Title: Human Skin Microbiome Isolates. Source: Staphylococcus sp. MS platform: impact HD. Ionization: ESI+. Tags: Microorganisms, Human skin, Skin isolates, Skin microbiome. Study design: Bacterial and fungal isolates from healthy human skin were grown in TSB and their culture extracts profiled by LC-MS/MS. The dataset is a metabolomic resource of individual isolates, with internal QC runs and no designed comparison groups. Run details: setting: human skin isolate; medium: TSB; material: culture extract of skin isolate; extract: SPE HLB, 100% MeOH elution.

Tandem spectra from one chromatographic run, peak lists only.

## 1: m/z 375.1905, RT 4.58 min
126.9940/23  138.9953/24
154.9921/56  179.0311/101
194.0563/23  195.0635/49
211.0599/187  212.0639/36
287.0972/44  302.1210/75
315.1301/22  319.1251/109
320.1288/27  343.1628/732
344.1663/199  345.1625/43
358.1870/999  359.1901/296
360.1875/67  375.1902/883

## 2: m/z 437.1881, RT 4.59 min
70.0290/20  110.0418/20
129.0746/22  358.1863/26
375.1892/66  397.1727/999
398.1771/235  399.1728/47
415.1831/191  416.1862/44
421.1804/20  437.1872/222

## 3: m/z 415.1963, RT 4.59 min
70.0307/136  103.0235/89
105.0397/54  107.0536/66
108.0588/70  110.0427/169
119.0579/999  120.0606/210
129.0740/102  130.9732/191
135.0532/129  136.0526/87
167.0944/56  199.0090/54
217.1171/54  273.1194/67
343.1634/69  358.1884/72
375.1903/118  391.1433/56
413.2178/90  413.2781/158

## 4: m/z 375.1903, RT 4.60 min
126.9938/21  138.9952/26
154.9920/52  179.0309/113
194.0553/27  195.0635/60
211.0600/192  212.0638/32
287.0967/44  302.1211/78
315.1302/28  319.1250/110
320.1284/28  343.1626/776
344.1656/205  345.1625/47
358.1867/999  359.1899/294
360.1866/66  375.1897/891

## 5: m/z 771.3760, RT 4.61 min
375.1910/21  397.1735/999
398.1767/277  399.1732/84
415.1853/207  416.1851/45

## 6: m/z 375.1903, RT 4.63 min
126.9936/32  138.9957/27
149.0719/20  154.9919/58
179.0311/103  194.0552/32
195.0631/52  211.0597/188
212.0646/34  287.0964/43
302.1211/87  303.1242/21
315.1301/26  319.1250/113
320.1274/28  343.1624/807
344.1655/208  345.1638/52
358.1865/999  359.1898/311
360.1866/70  375.1898/829

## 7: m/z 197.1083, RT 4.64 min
70.0298/586  71.0329/53
72.0461/200  98.0288/742
98.9440/209  100.0448/167
111.9988/106  116.9563/117
124.0839/541  124.9927/69
128.0391/54  132.9313/78
137.0449/77  141.1120/132
149.0887/55  152.0830/94
153.0423/166  154.0491/999
169.1116/412  180.0800/67
195.0917/54  197.1087/460

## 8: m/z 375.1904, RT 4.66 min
70.0296/36  110.0414/44
120.0539/44  126.9950/51
129.0748/38  130.9740/81
154.9923/42  179.0308/128
195.0654/85  211.0593/222
212.0630/49  287.0924/45
302.1208/74  315.1283/36
319.1237/128  343.1635/764
344.1647/204  345.1615/40
358.1866/999  359.1887/265
360.1868/66  375.1895/833

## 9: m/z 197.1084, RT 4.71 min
70.0296/655  72.0471/110
77.0041/71  91.0220/169
92.9891/46  98.0289/481
98.9452/211  100.0445/101
105.0031/242  119.0196/195
124.0858/388  126.0542/58
130.9739/58  137.0441/76
141.1115/174  142.9278/48
153.0422/183  154.0489/999
155.0531/119  169.1089/225
195.0923/103  197.1076/352

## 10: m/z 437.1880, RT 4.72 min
70.0298/326  84.0105/127
86.0630/118  91.0226/83
110.0424/444  120.0522/308
129.0754/359  136.0518/132
148.9904/87  169.1104/129
181.1116/72  183.1280/228
186.1032/80  217.1197/72
226.1368/149  229.1366/167
249.1162/92  274.1413/120
397.1673/75  435.2297/78
435.2677/80  437.1877/999

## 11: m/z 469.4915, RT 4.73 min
70.0302/258  84.0105/121
84.0478/170  86.0624/85
102.0237/75  110.0417/216
115.0585/117  120.0531/118
129.0764/241  130.9736/147
136.0502/212  148.9874/118
155.0637/88  169.1099/139
197.1084/72  226.1396/145
231.1078/171  263.1259/266
266.1463/126  299.2445/999
300.2498/152  389.2080/78

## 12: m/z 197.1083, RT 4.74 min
70.0295/417  72.0459/194
77.0052/65  91.0229/118
92.9882/80  95.0178/81
98.0294/599  98.9444/194
100.0456/144  105.0039/123
111.9987/90  116.9565/54
119.0207/126  124.0839/401
132.9345/56  141.1131/137
148.9855/51  153.0406/194
154.0487/999  155.0517/73
169.1110/191  197.1089/376

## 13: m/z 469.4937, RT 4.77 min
70.0296/347  84.0108/108
84.0474/274  102.0242/112
110.0409/292  115.0574/159
120.0516/261  129.0744/266
136.0503/287  154.9845/116
171.0502/112  217.1144/154
226.1381/218  231.1039/167
245.1105/158  263.1242/230
266.1509/128  299.2443/999
300.2497/285  335.1369/115
353.1522/148  409.1842/172

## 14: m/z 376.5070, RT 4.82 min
70.0308/46  84.0494/46
109.0707/21  120.0533/66
129.0755/33  130.9747/96
136.0508/25  148.9858/52
166.9992/46  223.0317/54
255.2162/999  256.2207/118
320.2434/126  333.1549/24
343.1589/25  358.1855/30
374.3169/96

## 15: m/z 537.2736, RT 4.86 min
70.0298/115  84.0481/83
120.0519/82  129.0746/172
169.1088/113  215.1026/59
217.1135/121  226.1370/110
241.1003/55  245.1120/69
263.1230/478  264.1320/63
389.1743/74  405.1499/73
423.1716/68  443.1731/308
444.1681/76  461.1822/999
462.1879/193  479.1938/181
480.1974/88  511.2558/64

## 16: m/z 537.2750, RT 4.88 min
70.0290/333  84.0473/180
86.0628/105  120.0513/180
129.0745/200  136.0503/183
169.1108/289  181.0772/180
197.1076/159  217.1158/159
226.1356/296  240.1148/118
245.1139/162  261.0741/114
263.1223/876  264.1268/148
326.1555/129  389.2078/143
443.1708/259  461.1813/999
462.1872/331  479.1923/146

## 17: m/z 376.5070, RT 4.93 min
70.0286/46  86.0643/23
110.0427/26  116.0436/21
120.0532/96  129.0769/43
130.9746/134  131.9775/28
136.0490/33  148.9876/63
167.0002/34  211.1282/42
223.0305/74  244.1507/28
255.2157/999  256.2205/188
318.2289/138  319.2116/24
358.1826/26  374.3176/44

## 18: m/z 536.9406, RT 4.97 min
70.0306/184  84.0472/164
102.0247/110  110.0418/159
120.0516/172  129.0742/327
136.0492/122  155.0578/113
169.1109/308  181.1115/114
195.0914/112  197.1071/185
209.0738/110  226.1382/284
240.1173/147  263.1241/999
264.1277/190  326.1585/241
371.1642/112  371.2015/110
389.1790/147  511.2573/148

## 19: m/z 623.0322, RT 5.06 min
125.9647/45  269.9226/56
287.9358/51  289.9302/74
290.9146/45  291.9252/51
331.9431/136  351.9501/95
353.9459/61  373.9555/49
393.9633/264  395.9601/47
413.9704/154  415.9668/133
455.9827/216  457.9780/70
475.9900/243  477.9848/436
540.0042/999  541.0071/124
558.0150/330  623.0319/860

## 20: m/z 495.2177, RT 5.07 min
84.0470/51  105.0034/758
106.0068/40  110.0417/45
127.0578/42  129.0739/81
136.0497/52  154.9933/47
183.1266/46  195.0631/100
196.0667/50  211.0597/124
212.0638/54  373.1666/50
374.1782/70  419.1724/53
439.1506/167  440.1508/43
457.1823/52  475.1979/101
478.2095/136  495.2160/999

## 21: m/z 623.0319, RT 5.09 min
125.9647/42  269.9223/47
287.9347/51  289.9308/74
290.9142/49  291.9262/45
329.9471/42  331.9442/143
351.9503/81  353.9460/51
393.9625/230  395.9566/47
413.9702/148  415.9659/122
455.9831/187  457.9781/70
475.9889/229  477.9851/350
540.0032/999  541.0054/108
558.0152/317  623.0317/788

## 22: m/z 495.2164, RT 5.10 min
83.0277/60  105.0038/999
106.0080/61  110.0415/108
120.0529/71  121.0750/56
155.0576/82  171.0500/89
211.0577/117  277.1317/53
283.2521/67  325.1093/54
365.1374/53  373.1743/95
374.1763/56  439.1527/146
440.1541/113  441.1517/55
475.2004/66  478.2091/56
493.2929/76  495.2129/976

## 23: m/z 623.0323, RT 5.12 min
125.9638/49  269.9217/53
287.9346/47  289.9306/63
290.9139/46  329.9460/52
331.9430/141  333.9378/48
351.9510/89  353.9482/47
393.9627/249  395.9590/49
413.9693/147  415.9656/150
455.9815/193  457.9761/72
475.9884/227  477.9848/371
540.0031/999  541.0039/85
558.0145/318  623.0308/861

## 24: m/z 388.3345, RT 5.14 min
110.0409/57  130.9740/52
148.9875/85  176.9824/75
255.2165/618  256.2254/79
269.2335/999  270.2373/187

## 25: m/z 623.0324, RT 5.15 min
125.9638/50  269.9224/52
287.9342/53  289.9308/81
290.9141/47  329.9473/51
331.9428/153  333.9395/45
351.9504/98  353.9449/45
393.9630/233  395.9591/49
413.9701/161  415.9660/143
455.9832/207  457.9778/65
475.9886/239  477.9844/381
540.0032/999  541.0043/110
558.0140/330  623.0312/766

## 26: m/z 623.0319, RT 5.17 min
125.9645/50  269.9228/43
289.9300/81  290.9150/45
291.9253/41  329.9460/39
331.9432/131  351.9499/101
353.9452/47  373.9547/45
393.9626/233  395.9580/51
413.9692/139  415.9662/137
455.9821/190  457.9762/62
475.9894/220  477.9851/397
540.0038/999  541.0043/78
558.0148/345  623.0315/802

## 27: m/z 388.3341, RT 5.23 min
70.0300/50  86.0653/30
88.0424/82  114.0616/74
115.0633/21  120.0515/20
129.0778/28  130.9757/32
132.0752/749  133.0781/64
148.9854/41  150.0869/103
166.9985/23  176.9851/42
283.2493/999  284.2534/218
388.3383/99

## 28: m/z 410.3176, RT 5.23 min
105.0425/56  107.0597/60
114.0611/86  132.0749/748
133.0769/80  211.1226/55
410.3175/999

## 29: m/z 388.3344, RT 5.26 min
70.0305/23  84.0469/36
88.0426/43  114.0630/102
130.9732/36  132.0750/902
133.0775/50  134.0792/22
148.9870/22  150.0884/79
151.0905/25  176.9828/25
225.0259/69  269.2361/25
283.2495/999  284.2537/167
285.2569/32  386.1745/24
388.3333/119

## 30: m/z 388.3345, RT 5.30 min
70.0317/74  114.0622/64
129.0750/36  130.9739/35
132.0751/692  149.0211/33
150.0867/72  167.0339/74
177.0672/36  207.0138/76
208.0150/53  223.0462/190
224.0458/49  225.0255/453
226.0256/43  281.0362/72
283.2491/999  284.2536/273
299.0506/174  300.0504/50
386.2803/30  388.3348/71

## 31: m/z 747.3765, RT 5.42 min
131.0056/22  195.0632/28
211.0587/29  255.1243/20
315.0978/24  340.1914/41
353.1460/47  355.1552/22
371.1529/20  372.1648/24
437.1908/20  517.2718/24
518.2842/33  519.2902/20
537.3077/30  538.3062/22
568.2862/42  569.2787/25
691.3159/57  730.3843/27
731.3774/23  747.3749/999

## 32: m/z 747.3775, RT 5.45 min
129.0778/46  171.0540/35
211.0611/57  263.1248/35
341.1737/38  371.1644/37
518.2827/46  568.2865/104
747.3773/999

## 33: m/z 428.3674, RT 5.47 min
81.0360/22  93.0371/24
109.0704/25  309.2672/999
310.2691/236  428.3644/55

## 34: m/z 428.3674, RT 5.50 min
81.0364/22  83.0540/24
95.0544/34  97.0696/23
120.0552/22  148.9847/20
309.2668/999  310.2701/255
311.2732/28  428.3663/77

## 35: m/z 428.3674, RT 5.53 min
95.0512/22  97.0706/25
309.2672/999  310.2721/233
311.2770/66  428.3658/57

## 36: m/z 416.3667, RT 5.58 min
283.2495/479  284.2518/145
297.2660/999  298.2696/275
299.2737/25  416.3680/74

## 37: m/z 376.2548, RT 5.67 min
86.0272/207  98.0318/37
110.0409/32  115.0247/28
117.0426/93  118.0425/38
119.0568/416  120.0524/63
131.0588/125  145.0766/999
146.0798/160  148.9877/30
157.0753/63  159.0934/645
160.0961/108  171.0934/37
185.1107/228  195.0578/30
249.1486/24  311.2846/42
376.2552/239

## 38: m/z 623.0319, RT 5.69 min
269.9229/62  287.9339/52
289.9301/88  290.9133/45
291.9243/52  329.9465/54
331.9435/147  351.9492/88
393.9627/235  395.9610/56
413.9698/164  415.9666/143
455.9824/219  457.9782/71
475.9891/240  477.9850/364
540.0041/999  541.0077/116
558.0156/324  619.4373/71
620.4440/74  623.0310/877

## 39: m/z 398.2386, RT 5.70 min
283.2496/78  398.2376/999

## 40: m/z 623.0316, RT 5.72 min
269.9215/47  287.9339/45
289.9299/67  290.9134/53
311.9345/47  329.9455/44
331.9426/148  351.9495/89
353.9471/58  393.9622/244
413.9697/177  415.9659/155
455.9810/214  457.9788/61
475.9886/246  477.9848/387
540.0036/999  541.0058/109
558.0148/341  619.4397/53
620.4424/66  623.0312/862

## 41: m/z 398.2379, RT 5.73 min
209.0629/40  283.2504/154
297.2604/40  311.2820/51
396.2172/53  398.2372/999

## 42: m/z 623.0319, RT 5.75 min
125.9645/48  269.9221/50
287.9335/54  289.9308/89
290.9140/50  311.9359/42
329.9490/41  331.9436/119
351.9498/86  352.9351/45
353.9478/53  393.9622/220
413.9700/165  415.9651/140
455.9808/212  457.9789/60
475.9898/227  477.9845/372
540.0035/999  541.0059/93
558.0148/311  623.0307/847

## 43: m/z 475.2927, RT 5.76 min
251.0308/999  252.0346/164
269.0431/21  307.0971/838
308.1004/119  311.2852/23
363.1619/538  364.1659/176
365.1695/20  419.2255/29

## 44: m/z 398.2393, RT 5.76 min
283.2492/368  398.2371/999

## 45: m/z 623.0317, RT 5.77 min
269.9218/38  289.9299/69
290.9139/44  329.9460/40
331.9434/124  333.9380/39
351.9506/75  352.9347/37
353.9469/40  373.9573/38
393.9626/236  395.9572/42
413.9695/141  415.9649/145
455.9813/197  457.9799/51
475.9886/196  477.9836/367
540.0032/999  541.0053/88
558.0145/323  623.0320/798

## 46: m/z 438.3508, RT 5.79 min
70.0298/118  86.0641/99
114.0616/62  132.0760/905
133.0817/77  154.0972/55
183.1298/122  211.1235/144
229.1370/196  309.2648/116
326.1996/113  438.3486/999

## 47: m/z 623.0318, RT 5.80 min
269.9222/47  289.9316/63
290.9147/55  291.9262/50
329.9475/46  331.9438/128
333.9403/56  351.9513/79
353.9465/58  373.9561/50
393.9627/252  395.9583/49
413.9692/147  415.9658/150
455.9826/198  457.9781/75
475.9905/240  477.9842/370
540.0038/999  541.0058/88
558.0147/339  623.0319/931

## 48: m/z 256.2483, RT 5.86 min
83.0536/49  88.0436/196
102.0599/236  116.0788/130
130.0947/97  158.1348/63
256.2476/999

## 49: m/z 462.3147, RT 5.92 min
86.0288/41  225.0217/40
350.1839/186  351.1814/36
462.3138/999

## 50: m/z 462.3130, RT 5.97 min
237.0955/34  350.1854/159
399.2872/31  459.3033/38
459.3464/88  462.3133/999

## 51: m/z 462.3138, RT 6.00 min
350.1829/172  459.3028/51
459.3509/118  462.3139/999

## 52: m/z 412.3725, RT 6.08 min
119.0556/62  311.2826/999
312.2847/209  412.3704/86

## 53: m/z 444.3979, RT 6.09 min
311.2823/999  312.2853/246
313.2880/29  325.2999/148
326.3037/56  444.4007/90

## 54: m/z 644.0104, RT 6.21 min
255.2199/220  256.2252/61
283.2487/674  284.2535/221
311.2823/282  437.1867/55
640.5844/66  641.4057/999
641.5792/88  642.3438/63
642.4153/440

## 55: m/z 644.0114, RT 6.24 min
181.0581/57  237.0950/63
255.2153/307  256.2213/101
283.2499/852  284.2544/158
311.2833/486  312.2847/137
313.2856/85  640.5945/127
641.4080/999  641.5978/79
642.4136/573

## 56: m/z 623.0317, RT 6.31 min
269.9218/52  287.9335/49
289.9310/74  290.9130/49
291.9263/51  329.9475/48
331.9429/137  333.9393/44
351.9498/104  393.9627/269
395.9601/57  413.9714/174
415.9648/140  455.9826/205
457.9780/72  475.9884/250
477.9854/405  478.9829/42
540.0031/999  541.0059/97
558.0140/330  623.0317/864

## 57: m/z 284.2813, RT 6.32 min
88.0431/118  95.0535/55
102.0608/154  109.0715/42
116.0769/78  121.0708/46
135.0895/52  200.1788/37
284.2807/999

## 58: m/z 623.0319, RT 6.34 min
269.9229/44  289.9298/64
290.9134/49  291.9251/44
311.9360/38  329.9479/46
331.9415/114  351.9506/100
353.9475/53  373.9557/40
393.9631/224  395.9583/37
413.9695/132  415.9652/127
455.9824/191  457.9794/54
475.9892/232  477.9848/361
540.0034/999  541.0068/86
558.0148/286  623.0320/847

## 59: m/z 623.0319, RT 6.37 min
269.9209/47  287.9341/47
289.9303/59  291.9248/46
329.9471/53  331.9438/123
333.9396/52  351.9503/111
353.9448/50  373.9556/51
393.9619/291  413.9707/162
415.9657/143  455.9827/224
457.9779/77  475.9888/246
477.9851/365  478.9813/45
540.0035/999  541.0048/83
558.0146/313  623.0317/841

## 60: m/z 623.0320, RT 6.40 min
125.9634/41  287.9330/42
289.9312/61  290.9142/50
291.9280/47  331.9428/118
351.9501/93  353.9466/52
373.9555/43  393.9615/264
395.9608/46  413.9715/137
415.9647/152  455.9812/210
457.9792/79  475.9894/254
477.9843/385  478.9836/44
540.0037/999  541.0065/116
558.0152/312  623.0310/871

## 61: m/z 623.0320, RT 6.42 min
125.9638/68  287.9348/47
289.9297/89  290.9173/44
291.9266/59  329.9460/52
331.9435/131  349.9544/45
351.9491/105  353.9454/51
393.9635/291  413.9705/153
415.9669/136  455.9814/262
457.9780/85  475.9901/226
477.9850/391  478.9803/50
540.0042/999  541.0059/98
558.0151/354  623.0309/905

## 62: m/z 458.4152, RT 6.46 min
128.9266/44  184.8658/90
184.9566/51  256.2487/42
289.0887/41  339.3153/999
340.3181/225  345.1552/54
458.4102/120

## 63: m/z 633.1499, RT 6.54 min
209.0616/49  311.2776/43
631.4021/60  631.4918/52
633.1497/999
